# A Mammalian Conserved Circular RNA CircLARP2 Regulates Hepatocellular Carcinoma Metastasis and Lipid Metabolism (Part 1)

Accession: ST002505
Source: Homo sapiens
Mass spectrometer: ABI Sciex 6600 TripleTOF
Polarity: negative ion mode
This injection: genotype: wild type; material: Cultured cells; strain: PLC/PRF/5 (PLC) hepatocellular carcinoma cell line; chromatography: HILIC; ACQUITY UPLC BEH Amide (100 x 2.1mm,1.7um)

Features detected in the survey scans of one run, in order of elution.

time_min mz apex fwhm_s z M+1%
5.58 184.022 3.3e3 9 - -
5.58 308.096 3.1e3 7 - -
5.58 87.771 1.9e3 6 - -
5.58 395.143 1.8e3 5 - -
5.58 85.029 1.6e3 6 - -
5.58 171.138 1.3e3 6 - -
5.58 226.083 1.3e3 5 - -
5.58 240.342 1.3e3 5 - -
5.58 71.014 1.1e3 6 - -
5.59 299.085 8.9e3 7 1 14
5.59 547.191 4.2e3 5 1 20
5.59 343.122 2.7e3 4 - -
5.59 379.094 1.2e3 4 - -
5.59 611.195 1.2e3 4 - -
5.61 742.268 8.1e3 5 1 38
5.61 302.093 6.4e3 4 - -
5.61 518.163 4.7e3 5 - -
5.61 305.092 3.2e3 7 - -
5.61 452.131 2.1e3 5 - -
5.61 72.993 2.1e3 9 - -
5.61 260.075 1.7e3 5 - -
5.61 447.124 1.6e3 9 - -
5.61 188.021 1.6e3 4 - -
5.61 700.248 1.6e3 4 - -
5.62 226.041 8.4e3 5 - -
5.62 302.098 6.7e3 5 - -
5.62 112.051 5.0e3 6 - -
5.62 282.229 3.7e3 5 - -
5.62 895.321 2.3e3 3 1 39
5.62 458.142 2.2e3 5 - -
5.62 824.271 1.8e3 5 1 29
5.62 260.070 1.2e3 5 - -
5.62 880.402 1.1e3 5 - -
5.63 226.045 9.4e3 5 - -
5.63 215.038 6.4e3 6 - -
5.63 299.089 6.2e3 6 - -
5.63 671.223 3.6e3 5 - -
5.63 340.156 3.2e3 6 1 19
5.63 177.035 2.9e3 5 - -
5.63 1154.337 1.9e3 3 - -
5.63 137.032 1.5e3 9 - -
5.63 116.070 1.3e3 13 - -
5.63 726.373 1.1e3 7 - -
5.65 187.107 6.6e3 5 - -
5.65 398.180 2.5e3 3 - -
5.65 294.070 2.0e3 6 - -
5.65 121.030 1.8e3 5 - -
5.65 192.032 1.5e3 5 - -
5.65 417.111 1.3e3 4 - -
5.65 929.460 1.2e3 6 - -
5.65 327.083 1.1e3 7 - -
5.66 155.046 1.0e4 9 - -
5.66 89.025 2.5e3 5 - -
5.66 217.001 2.4e3 17 - -
5.66 75.008 2.3e3 9 - -
5.66 367.210 2.0e3 7 - -
5.66 245.123 1.9e3 5 - -
5.66 573.249 1.6e3 3 - -
5.66 131.033 1.2e3 4 - -
5.66 559.169 1.1e3 4 1 49
5.66 316.048 1.1e3 4 - -
5.67 116.046 3.6e3 3 - -
5.67 227.077 3.2e3 3 - -
5.67 175.071 2.6e3 6 - -
5.67 159.077 2.5e3 5 - -
5.67 254.075 1.6e3 3 - -
5.67 138.021 1.5e3 7 - -
5.67 251.090 1.5e3 5 - -
5.67 201.124 1.3e3 5 - -
5.68 420.197 8.8e3 3 1 21
5.68 481.192 3.8e3 3 1 32
5.68 564.250 2.5e3 4 - -
5.68 287.077 1.6e3 5 - -
5.68 253.095 1.3e3 7 - -
5.68 293.083 1.3e3 2 - -
5.68 209.066 1.2e3 5 - -
5.69 366.119 9.5e3 3 1 14
5.69 214.032 4.7e3 5 - -
5.69 146.081 2.7e3 6 - -
5.69 145.061 1.7e3 7 - -
5.69 222.035 1.6e3 7 - -
5.71 140.031 5.4e3 19 - -
5.71 388.146 5.0e3 3 1 26
5.71 398.123 3.4e3 4 1 21
5.71 412.142 2.7e3 5 - -
5.71 189.089 2.2e3 4 - -
5.71 363.079 1.9e3 10 - -
5.71 220.119 1.8e3 5 - -
5.71 553.185 1.2e3 4 - -
5.72 473.199 4.8e3 5 - -
5.72 296.087 4.0e3 7 - -
5.72 330.128 3.2e3 5 - -
5.72 158.043 3.1e3 13 - -
5.72 339.144 2.3e3 5 - -
5.72 277.066 1.7e3 7 - -
5.72 246.099 1.7e3 7 - -
5.72 564.132 1.3e3 3 - -
5.72 248.977 1.2e3 6 - -
5.72 343.092 1.1e3 4 - -
5.72 680.210 1.1e3 4 - -
5.73 281.074 8.4e3 8 - -
5.73 682.213 7.1e3 5 1 25
5.73 623.176 4.6e3 3 - -
5.73 314.096 4.2e3 3 - -
5.73 482.132 3.9e3 8 - -
5.73 341.096 3.2e3 7 - -
5.73 764.214 2.2e3 6 - -
5.73 498.253 1.5e3 5 - -
5.73 416.102 1.1e3 7 - -
5.74 572.111 6.3e3 5 1 21
5.74 407.187 3.2e3 3 - -
5.74 258.285 3.0e3 8 - -
5.74 341.090 2.4e3 7 - -
5.74 339.139 2.1e3 10 - -
5.74 354.103 1.9e3 7 - -
5.74 683.207 1.9e3 6 - -
5.74 441.193 1.6e3 6 - -
5.74 964.297 1.6e3 3 - -
5.74 905.259 1.2e3 6 - -
5.75 332.124 9.0e3 5 1 24
5.75 118.558 3.0e3 7 - -
5.75 704.192 1.3e3 5 - -
5.75 504.113 1.3e3 14 - -
5.75 564.140 1.3e3 11 - -
5.75 698.182 1.2e3 6 - -
5.76 241.011 5.8e3 3 - -
5.76 422.111 5.1e3 9 1 24
5.76 205.081 4.1e3 6 - -
5.76 117.687 3.5e3 13 - -
5.76 385.100 3.5e3 6 - -
5.76 331.124 2.7e3 3 - -
5.76 346.119 2.4e3 6 - -
5.76 438.147 2.2e3 3 - -
5.76 333.071 2.0e3 8 - -
5.76 306.079 2.0e3 8 1 31
5.76 563.151 1.8e3 5 - -
5.76 212.054 1.4e3 6 - -
5.76 407.179 1.4e3 7 - -
5.76 85.029 1.3e3 3 - -
5.76 780.189 1.3e3 6 - -
5.77 293.112 9.2e3 9 1 18
5.77 319.095 4.3e3 4 1 27
5.77 349.070 2.7e3 4 - -
5.77 346.125 2.6e3 5 1 23
5.77 252.055 2.2e3 7 - -
5.77 439.151 1.7e3 5 - -
5.77 393.098 1.7e3 7 - -
5.77 275.103 1.6e3 7 - -
5.77 624.186 1.5e3 5 - -
5.77 113.026 1.4e3 7 - -
5.77 254.065 1.3e3 5 - -
5.77 297.045 1.1e3 8 - -
5.78 485.197 6.3e3 4 1 26
5.78 336.058 5.4e3 5 - -
5.78 131.083 4.2e3 7 - -
5.80 416.213 3.0e3 6 1 29
5.80 557.146 1.9e3 8 1 29
5.80 544.238 1.5e3 3 - -
5.80 356.146 1.2e3 5 - -
5.80 549.084 1.1e3 5 - -
5.81 127.051 8.0e3 7 - -
5.81 912.479 1.9e3 5 - -
5.81 341.024 1.8e3 3 - -
5.81 176.006 1.7e3 4 - -
5.81 215.105 1.7e3 7 - -
5.81 267.022 1.2e3 3 - -
5.81 668.165 1.2e3 5 - -
5.82 78.959 8.5e3 4 - -
5.82 513.068 7.0e3 3 - -
5.82 395.081 2.2e3 3 - -
5.82 529.049 1.7e3 2 - -
5.82 402.056 1.5e3 3 - -
5.82 618.277 1.3e3 3 1 40
5.83 152.995 7.8e3 3 - -
5.83 244.100 4.0e3 13 - -
5.83 582.242 1.9e3 4 - -
5.83 438.091 1.7e3 6 - -
5.83 342.051 1.4e3 5 - -
5.83 813.413 1.2e3 5 - -
5.83 62.963 1.2e3 3 - -
5.84 983.518 6.8e3 5 1 57
5.84 356.104 2.6e3 7 - -
5.84 357.180 2.3e3 6 - -
5.84 502.193 1.9e3 9 - -
5.84 497.145 1.6e3 5 - -
5.84 73.030 1.2e3 7 - -
5.85 203.028 9.3e3 21 - -
5.85 185.093 3.2e3 5 - -
5.85 276.066 3.0e3 5 - -
5.85 214.033 2.7e3 11 - -
5.85 327.087 2.5e3 3 - -
5.85 73.799 2.5e3 7 - -
5.85 158.008 1.9e3 7 - -
5.85 321.104 1.8e3 12 - -
5.85 366.075 1.3e3 5 - -
5.86 156.027 3.8e3 13 - -
5.86 337.103 3.5e3 5 - -
5.86 214.031 3.1e3 5 - -
5.86 237.047 1.8e3 11 - -
5.86 515.233 1.4e3 5 - -
5.86 114.018 1.3e3 10 - -
5.86 231.031 1.2e3 8 - -
5.87 372.186 6.6e3 6 1 22
5.87 406.185 4.0e3 4 - -
5.87 241.008 2.7e3 6 - -
5.87 701.424 2.0e3 5 1 43
5.87 331.162 1.8e3 4 - -
5.87 371.154 1.1e3 4 - -
5.88 232.093 7.0e3 4 - -
5.88 303.116 5.7e3 6 - -
5.88 140.034 4.3e3 8 - -
5.88 213.016 3.4e3 8 - -
5.88 88.040 3.2e3 6 - -
5.88 361.172 2.7e3 5 - -
5.88 331.169 1.7e3 6 - -
5.88 799.411 1.5e3 6 1 38
5.88 330.165 1.4e3 6 - -
5.88 507.231 1.4e3 5 - -
5.88 333.131 1.1e3 3 - -
5.90 245.095 9.3e3 6 - -
5.90 241.118 8.4e3 5 - -
5.90 281.109 6.8e3 4 - -
5.90 260.133 6.7e3 4 - -
5.90 144.067 4.5e3 6 - -
5.90 216.097 4.2e3 6 - -
5.90 726.378 3.3e3 5 1 44
5.90 422.153 2.8e3 3 - -
5.90 339.143 2.1e3 9 - -
5.90 202.073 1.7e3 6 - -
5.90 149.046 1.5e3 5 - -
5.90 137.035 1.4e3 17 - -
5.90 357.138 1.3e3 6 - -
5.91 281.114 8.9e3 5 - -
5.91 180.067 5.0e3 17 - -
5.91 376.064 4.2e3 4 - -
5.91 331.043 3.8e3 6 - -
5.91 382.074 3.3e3 3 - -
5.91 179.055 3.2e3 17 - -
5.91 345.101 3.0e3 6 - -
5.91 1178.584 2.7e3 6 1 59
5.91 130.087 2.4e3 6 - -
5.91 158.046 2.0e3 6 - -
5.91 223.110 1.6e3 3 - -
5.91 571.288 1.5e3 4 - -
5.91 184.062 1.1e3 9 - -
5.91 147.030 1.1e3 13 - -
5.91 187.073 1.1e3 5 - -
5.92 1047.063 4.9e3 5 - -
5.92 358.157 3.2e3 7 1 17
5.92 255.113 2.5e3 7 - -
5.92 295.099 2.2e3 10 - -
5.92 105.019 1.8e3 30 - -
5.92 181.068 1.5e3 10 - -
5.92 382.133 1.5e3 9 1 36
5.92 203.106 1.4e3 7 - -
5.92 404.102 1.3e3 4 - -
5.92 94.980 1.3e3 15 - -
5.93 341.109 8.9e3 4 1 15
5.93 215.113 4.8e3 5 - -
5.93 1046.820 4.1e3 6 2 115
5.93 1047.573 2.8e3 4 - -
5.93 548.252 2.7e3 4 - -
5.93 131.045 1.5e3 6 - -
5.93 443.225 1.3e3 6 - -
5.93 302.098 1.2e3 4 - -
5.94 1046.811 4.5e3 5 2 105
5.94 281.075 1.7e3 4 - -
5.94 427.180 1.6e3 6 - -
5.94 356.155 1.4e3 5 - -
5.94 89.025 1.3e3 21 - -
5.94 166.045 1.2e3 20 - -
5.94 329.146 1.1e3 5 - -
5.95 242.081 2.3e3 5 - -
5.95 246.106 1.3e3 5 - -
5.97 76.970 2.9e3 22 - -
5.97 336.090 1.5e3 14 - -
5.97 797.417 1.4e3 7 1 45
5.98 787.399 2.3e3 5 1 43
5.98 220.082 2.1e3 8 - -
5.98 228.067 1.7e3 5 - -
5.98 402.200 1.3e3 9 - -
5.98 221.064 1.1e3 5 - -
5.98 116.928 1.1e3 21 - -
5.99 102.055 6.7e3 6 - -
5.99 445.129 3.2e3 9 - -
5.99 131.035 2.0e3 4 - -
5.99 309.078 1.5e3 5 - -
5.99 402.194 1.2e3 11 - -
6.00 102.056 6.3e3 6 - -
6.00 171.078 3.2e3 7 1 17
6.00 418.111 3.0e3 8 1 17
6.00 228.062 1.4e3 6 - -
6.02 327.168 3.5e3 5 - -
6.02 171.076 3.4e3 7 - -
6.02 197.055 1.3e3 15 - -
6.02 232.093 1.1e3 4 - -
6.03 333.061 8.3e3 5 - -
6.03 473.234 1.8e3 9 1 20
6.03 547.181 1.5e3 5 - -
6.04 601.292 6.7e3 5 1 30
6.04 260.131 3.2e3 5 - -
6.04 227.067 2.6e3 5 - -
6.04 536.210 2.4e3 4 1 29
6.04 465.163 2.3e3 4 - -
6.04 194.048 2.3e3 10 - -
6.04 249.014 2.1e3 7 - -
6.04 241.121 1.8e3 4 - -
6.04 189.087 1.6e3 6 - -
6.04 308.098 1.6e3 7 - -
6.04 347.119 1.3e3 5 - -
6.06 305.077 5.0e3 8 - -
6.06 331.042 2.8e3 12 - -
6.06 428.176 2.8e3 5 - -
6.06 230.037 1.4e3 8 - -
6.07 468.207 1.4e3 3 - -
6.07 99.006 1.1e3 20 - -
6.08 332.090 4.1e3 6 - -
6.08 286.100 3.6e3 8 1 12
6.08 544.272 2.8e3 5 1 30
6.08 191.067 2.4e3 5 - -
6.08 351.065 2.4e3 7 - -
6.08 127.051 2.4e3 8 - -
6.08 121.028 2.1e3 7 - -
6.08 167.044 1.5e3 9 - -
6.08 313.112 1.2e3 5 - -
6.10 362.098 2.2e3 5 1 39
6.10 343.124 2.0e3 9 - -
6.10 373.211 1.3e3 6 - -
6.11 175.072 7.1e3 5 1 9
6.11 302.096 2.3e3 5 - -
6.11 615.310 1.6e3 5 1 32
6.11 519.190 1.2e3 4 1 29
6.12 418.181 8.7e3 5 1 20
6.12 275.054 2.3e3 4 - -
6.12 189.014 1.9e3 6 - -
6.13 203.103 3.3e3 9 1 13
6.13 377.084 2.3e3 5 - -
6.15 446.151 6.1e3 5 - -
6.15 506.148 4.1e3 7 - -
6.15 445.132 2.3e3 5 - -
6.15 983.520 2.2e3 5 1 57
6.15 404.104 2.0e3 5 - -
6.15 352.064 1.5e3 4 - -
6.15 726.379 1.5e3 3 1 40
6.15 218.077 1.5e3 6 - -
6.15 573.118 1.4e3 7 - -
6.15 379.083 1.3e3 6 - -
6.16 447.208 8.6e3 4 1 24
6.16 333.058 6.3e3 5 - -
6.16 487.177 3.9e3 5 1 27
6.16 377.130 3.9e3 4 1 21
6.16 479.117 3.0e3 3 - -
6.16 228.065 2.7e3 5 - -
6.16 116.071 2.0e3 6 - -
6.16 414.160 2.0e3 5 - -
6.16 359.121 1.9e3 6 - -
6.16 526.772 1.2e3 5 2 67
6.16 341.107 1.2e3 3 - -
6.16 547.180 1.1e3 8 - -
6.17 299.066 4.4e3 5 - -
6.17 548.183 4.1e3 4 1 28
6.17 443.139 3.0e3 5 - -
6.17 217.003 2.6e3 21 - -
6.17 188.105 2.0e3 5 - -
6.17 562.197 1.5e3 5 - -
6.17 497.193 1.5e3 7 - -
6.17 470.262 1.5e3 6 1 35
6.17 384.150 1.2e3 5 - -
6.17 454.192 1.1e3 5 - -
6.19 269.087 2.0e3 7 - -
6.19 188.102 1.7e3 12 - -
6.19 248.972 1.3e3 26 - -
6.19 267.069 1.1e3 10 - -
6.20 291.061 8.6e3 4 1 23
6.20 272.086 6.9e3 5 - -
6.20 269.084 1.6e3 10 - -
6.20 322.074 1.4e3 5 - -
6.20 295.101 1.1e3 2 - -
6.21 398.121 3.3e3 6 - -
6.21 402.166 2.2e3 4 - -
6.21 216.099 1.9e3 4 - -
6.21 595.200 1.2e3 5 - -
6.22 499.183 8.6e3 4 1 19
6.22 504.141 8.5e3 4 1 24
6.22 131.045 6.5e3 5 - -
6.22 573.218 6.5e3 3 1 25
6.22 421.140 5.0e3 5 1 25
6.22 331.125 4.7e3 5 - -
6.22 259.127 4.2e3 3 - -
6.22 442.125 4.1e3 4 - -
6.22 145.098 3.3e3 9 - -
6.22 168.043 3.2e3 5 - -
6.22 201.088 2.8e3 5 - -
6.22 213.017 2.5e3 4 - -
6.22 62.964 2.1e3 4 - -
6.22 339.085 2.1e3 4 - -
6.22 707.192 2.1e3 6 - -
6.22 255.108 2.0e3 16 - -
6.22 214.053 1.9e3 7 - -
6.22 315.131 1.7e3 6 - -
